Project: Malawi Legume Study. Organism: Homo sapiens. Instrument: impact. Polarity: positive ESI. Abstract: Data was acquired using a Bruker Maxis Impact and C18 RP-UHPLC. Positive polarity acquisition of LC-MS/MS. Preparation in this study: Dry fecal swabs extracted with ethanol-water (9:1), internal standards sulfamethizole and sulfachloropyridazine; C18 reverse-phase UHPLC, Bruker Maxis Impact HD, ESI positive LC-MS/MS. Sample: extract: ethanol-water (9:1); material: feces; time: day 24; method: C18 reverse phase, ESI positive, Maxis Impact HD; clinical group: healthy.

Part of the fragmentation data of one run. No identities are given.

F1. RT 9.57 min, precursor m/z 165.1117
mz[83.0601] = 5 / mz[84.0459] = 3 / mz[84.0588] = 4 / mz[107.0579] = 5 / mz[119.0873] = 4 / mz[123.0947] = 5
mz[124.0863] = 100 / mz[125.0782] = 10 / mz[148.0616] = 5 / mz[148.0899] = 24 / mz[165.1123] = 80

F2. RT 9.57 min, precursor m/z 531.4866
mz[90.9773] = 5 / mz[123.0397] = 3 / mz[158.9620] = 4 / mz[169.0971] = 2 / mz[223.1455] = 2 / mz[226.9138] = 2
mz[226.9515] = 27 / mz[258.9686] = 3 / mz[263.9548] = 2 / mz[331.9462] = 3 / mz[358.0342] = 2 / mz[365.1312] = 6
mz[403.8275] = 2 / mz[454.9544] = 2 / mz[484.9405] = 3 / mz[529.3228] = 3 / mz[529.3823] = 5 / mz[531.4871] = 100

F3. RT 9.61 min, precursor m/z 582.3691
mz[87.0437] = 15 / mz[147.0161] = 12 / mz[152.9626] = 14 / mz[195.9699] = 30 / mz[226.9497] = 18 / mz[235.9698] = 13
mz[249.7822] = 11 / mz[264.1784] = 12 / mz[331.9397] = 12 / mz[337.1010] = 13 / mz[338.0748] = 12 / mz[375.0030] = 12
mz[399.9440] = 15 / mz[442.9890] = 11 / mz[445.2370] = 14 / mz[579.3546] = 24 / mz[580.3638] = 14 / mz[582.3660] = 100

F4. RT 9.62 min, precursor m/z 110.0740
mz[83.0590] = 7 / mz[93.0290] = 7 / mz[93.0437] = 6 / mz[97.0114] = 10 / mz[98.0050] = 9 / mz[98.9521] = 5
mz[106.0171] = 9 / mz[110.0717] = 100

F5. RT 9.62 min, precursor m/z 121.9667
mz[81.0731] = 1 / mz[90.9352] = 1 / mz[121.9659] = 100

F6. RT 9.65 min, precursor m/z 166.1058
mz[83.0602] = 4 / mz[84.0451] = 2 / mz[84.0823] = 2 / mz[107.0615] = 2 / mz[123.0922] = 2 / mz[124.0872] = 100
mz[125.0764] = 13 / mz[127.0876] = 2 / mz[148.0615] = 2 / mz[148.0843] = 14 / mz[149.0851] = 5

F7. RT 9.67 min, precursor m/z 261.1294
mz[80.9474] = 6 / mz[90.9773] = 24 / mz[123.0788] = 6 / mz[126.0255] = 13 / mz[150.0984] = 7 / mz[155.1556] = 7
mz[166.0789] = 8 / mz[177.1147] = 7 / mz[178.1154] = 8 / mz[193.1029] = 8 / mz[201.0392] = 11 / mz[204.0779] = 6
mz[208.0735] = 6 / mz[213.9677] = 7 / mz[230.8715] = 6 / mz[245.0445] = 6 / mz[259.1101] = 6 / mz[261.1263] = 100

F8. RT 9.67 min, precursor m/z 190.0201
mz[84.0472] = 15 / mz[87.9779] = 33 / mz[104.0071] = 54 / mz[105.0024] = 100 / mz[107.0644] = 23 / mz[108.0632] = 19
mz[109.0876] = 14 / mz[122.0153] = 15 / mz[122.0737] = 36 / mz[125.0707] = 14 / mz[133.0756] = 22 / mz[137.0987] = 14
mz[140.9364] = 32 / mz[147.0796] = 17 / mz[149.0816] = 35 / mz[162.1003] = 42 / mz[171.0869] = 14 / mz[174.1034] = 17

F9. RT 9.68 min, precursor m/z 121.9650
mz[80.9383] = 3 / mz[103.9588] = 2 / mz[121.9649] = 100

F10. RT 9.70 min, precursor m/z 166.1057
mz[81.0430] = 2 / mz[82.0271] = 2 / mz[83.0597] = 9 / mz[84.0454] = 6 / mz[107.0418] = 3 / mz[107.0574] = 2
mz[109.0009] = 2 / mz[121.0761] = 2 / mz[123.0913] = 5 / mz[124.0865] = 100 / mz[125.0731] = 15 / mz[125.0787] = 14
mz[128.0520] = 2 / mz[132.0793] = 2 / mz[147.0906] = 2 / mz[148.0855] = 12 / mz[149.0479] = 1 / mz[149.0797] = 5

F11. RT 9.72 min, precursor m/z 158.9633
mz[87.0952] = 3 / mz[90.9764] = 100 / mz[99.0803] = 3 / mz[120.0796] = 3 / mz[131.0553] = 3

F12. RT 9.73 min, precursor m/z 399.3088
mz[102.1015] = 4 / mz[104.8954] = 4 / mz[109.0587] = 3 / mz[126.0275] = 4 / mz[179.2113] = 3 / mz[206.8978] = 3
mz[233.9907] = 3 / mz[234.1115] = 3 / mz[275.0982] = 3 / mz[278.1469] = 3 / mz[283.2649] = 4 / mz[288.0394] = 3
mz[297.1485] = 4 / mz[311.1276] = 3 / mz[397.2140] = 7 / mz[397.2593] = 3 / mz[397.3061] = 5 / mz[399.3091] = 100

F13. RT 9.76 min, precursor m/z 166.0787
mz[83.0625] = 6 / mz[84.0439] = 5 / mz[107.0602] = 3 / mz[108.0812] = 2 / mz[123.0495] = 2 / mz[123.0895] = 2
mz[123.9775] = 2 / mz[124.0855] = 100 / mz[125.0847] = 12 / mz[126.1000] = 2 / mz[126.1685] = 1 / mz[141.9720] = 1
mz[144.0826] = 3 / mz[148.0874] = 20 / mz[149.0781] = 7 / mz[151.0122] = 2 / mz[154.0869] = 2

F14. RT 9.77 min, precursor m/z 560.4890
mz[154.9961] = 40 / mz[177.0508] = 33 / mz[190.0221] = 33 / mz[193.9881] = 30 / mz[205.1467] = 34 / mz[226.9550] = 77
mz[261.1043] = 29 / mz[283.1636] = 42 / mz[286.9947] = 44 / mz[290.9627] = 34 / mz[326.9613] = 37 / mz[353.0577] = 38
mz[384.0641] = 28 / mz[511.2186] = 30 / mz[515.3220] = 100 / mz[529.1229] = 37 / mz[531.3329] = 43 / mz[557.4971] = 35

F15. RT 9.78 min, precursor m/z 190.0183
mz[87.9778] = 17 / mz[104.0085] = 100 / mz[104.0420] = 17 / mz[105.0074] = 23 / mz[109.0734] = 22 / mz[121.0750] = 17
mz[122.0216] = 43 / mz[135.0496] = 26 / mz[147.0125] = 43 / mz[148.0054] = 16 / mz[148.0852] = 59 / mz[149.0835] = 49
mz[150.1015] = 18 / mz[151.0969] = 22 / mz[163.0481] = 21 / mz[163.0984] = 30 / mz[165.9856] = 20 / mz[167.9611] = 23

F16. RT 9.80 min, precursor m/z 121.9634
mz[80.9393] = 1 / mz[82.0524] = 1 / mz[105.0687] = 2 / mz[121.9655] = 100

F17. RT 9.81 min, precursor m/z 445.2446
mz[90.9740] = 16 / mz[126.8672] = 15 / mz[147.0214] = 17 / mz[158.9575] = 21 / mz[179.0677] = 41 / mz[195.9679] = 27
mz[197.0731] = 15 / mz[226.9488] = 46 / mz[233.0253] = 16 / mz[253.1283] = 15 / mz[259.0356] = 15 / mz[315.0964] = 38
mz[331.9427] = 16 / mz[389.1686] = 55 / mz[399.2324] = 42 / mz[443.2236] = 22 / mz[443.2969] = 37 / mz[443.3332] = 100

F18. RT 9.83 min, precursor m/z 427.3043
mz[90.9757] = 10 / mz[101.0711] = 7 / mz[134.9832] = 7 / mz[158.9593] = 8 / mz[170.0207] = 7 / mz[182.8985] = 8
mz[193.0060] = 8 / mz[193.1161] = 10 / mz[205.1032] = 10 / mz[207.2210] = 9 / mz[226.9499] = 11 / mz[237.9511] = 9
mz[358.3542] = 8 / mz[424.3793] = 9 / mz[425.1540] = 10 / mz[425.2090] = 24 / mz[425.3631] = 11 / mz[427.3042] = 100

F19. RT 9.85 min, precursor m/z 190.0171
mz[104.0088] = 100 / mz[104.9964] = 25 / mz[107.0616] = 12 / mz[118.0613] = 14 / mz[122.0196] = 14 / mz[132.0847] = 19
mz[133.0730] = 12 / mz[134.0703] = 15 / mz[147.0078] = 15 / mz[147.0729] = 16 / mz[148.0890] = 35 / mz[149.0661] = 14
mz[149.0893] = 21 / mz[150.1024] = 16 / mz[159.0871] = 16 / mz[165.9850] = 37 / mz[172.0868] = 13 / mz[174.1134] = 14

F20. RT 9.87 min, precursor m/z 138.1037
mz[79.0567] = 8 / mz[80.9432] = 4 / mz[97.0700] = 8 / mz[98.0719] = 7 / mz[120.0597] = 5 / mz[120.0797] = 7
mz[121.0502] = 5 / mz[121.0766] = 12 / mz[138.0999] = 100

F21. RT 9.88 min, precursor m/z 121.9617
mz[120.9813] = 1 / mz[121.0762] = 1 / mz[121.9341] = 1 / mz[121.9661] = 100 / mz[122.0289] = 1 / mz[122.0755] = 2
mz[122.0978] = 9

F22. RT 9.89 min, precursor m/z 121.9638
mz[80.9398] = 1 / mz[82.0659] = 2 / mz[83.0603] = 1 / mz[121.9656] = 100

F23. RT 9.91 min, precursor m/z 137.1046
mz[97.0510] = 7 / mz[97.0764] = 4 / mz[109.0744] = 12 / mz[137.1085] = 100

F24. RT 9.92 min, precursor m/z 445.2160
mz[101.0700] = 17 / mz[124.0867] = 8 / mz[137.0534] = 13 / mz[181.0797] = 9 / mz[242.8998] = 15 / mz[263.9603] = 12
mz[273.7842] = 14 / mz[287.1101] = 14 / mz[331.9398] = 13 / mz[333.1040] = 11 / mz[337.6681] = 9 / mz[343.1628] = 11
mz[375.2859] = 12 / mz[389.1465] = 9 / mz[399.2285] = 10 / mz[442.3172] = 9 / mz[443.2611] = 28 / mz[443.3332] = 100

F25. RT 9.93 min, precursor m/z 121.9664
mz[94.0503] = 1 / mz[98.9501] = 1 / mz[103.9368] = 1 / mz[107.0601] = 1 / mz[121.9657] = 100

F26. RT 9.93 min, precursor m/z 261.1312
mz[120.0687] = 3 / mz[126.0289] = 18 / mz[128.1149] = 3 / mz[136.0896] = 5 / mz[149.1105] = 3 / mz[152.0839] = 3
mz[158.9582] = 6 / mz[163.0748] = 3 / mz[180.1709] = 3 / mz[199.0956] = 3 / mz[201.1625] = 4 / mz[215.9925] = 4
mz[218.1210] = 3 / mz[221.1657] = 4 / mz[243.0544] = 3 / mz[244.1166] = 3 / mz[259.1172] = 4 / mz[261.1296] = 100

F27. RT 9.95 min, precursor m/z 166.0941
mz[81.1064] = 2 / mz[83.0610] = 5 / mz[85.0664] = 2 / mz[85.0767] = 2 / mz[107.0595] = 3 / mz[109.0750] = 2
mz[121.9525] = 1 / mz[123.0552] = 1 / mz[123.0924] = 1 / mz[124.0867] = 96 / mz[125.0426] = 2 / mz[125.0814] = 6
mz[126.0762] = 2 / mz[137.1145] = 2 / mz[139.0886] = 2 / mz[148.0850] = 8 / mz[149.0750] = 2 / mz[166.0975] = 100

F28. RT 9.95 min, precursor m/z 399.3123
mz[123.0409] = 4 / mz[148.0096] = 3 / mz[163.0002] = 6 / mz[163.0386] = 6 / mz[194.0347] = 4 / mz[197.1457] = 3
mz[253.0089] = 4 / mz[264.9641] = 3 / mz[270.9781] = 3 / mz[294.9354] = 4 / mz[325.1713] = 4 / mz[331.0220] = 4
mz[355.3356] = 3 / mz[365.2594] = 4 / mz[397.1701] = 3 / mz[397.2562] = 3 / mz[397.2971] = 6 / mz[399.3067] = 100

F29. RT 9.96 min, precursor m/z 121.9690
mz[82.0654] = 2 / mz[83.0598] = 2 / mz[100.9476] = 1 / mz[105.0739] = 1 / mz[121.9660] = 100

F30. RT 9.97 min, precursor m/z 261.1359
mz[90.9777] = 79 / mz[101.0673] = 35 / mz[126.0258] = 100 / mz[127.0260] = 32 / mz[148.0034] = 31 / mz[152.0548] = 24
mz[153.0854] = 27 / mz[171.0377] = 19 / mz[180.8732] = 30 / mz[185.1184] = 24 / mz[195.9781] = 24 / mz[202.1145] = 24
mz[219.1257] = 23 / mz[220.1159] = 51 / mz[220.1688] = 30 / mz[221.1538] = 33 / mz[254.9715] = 21
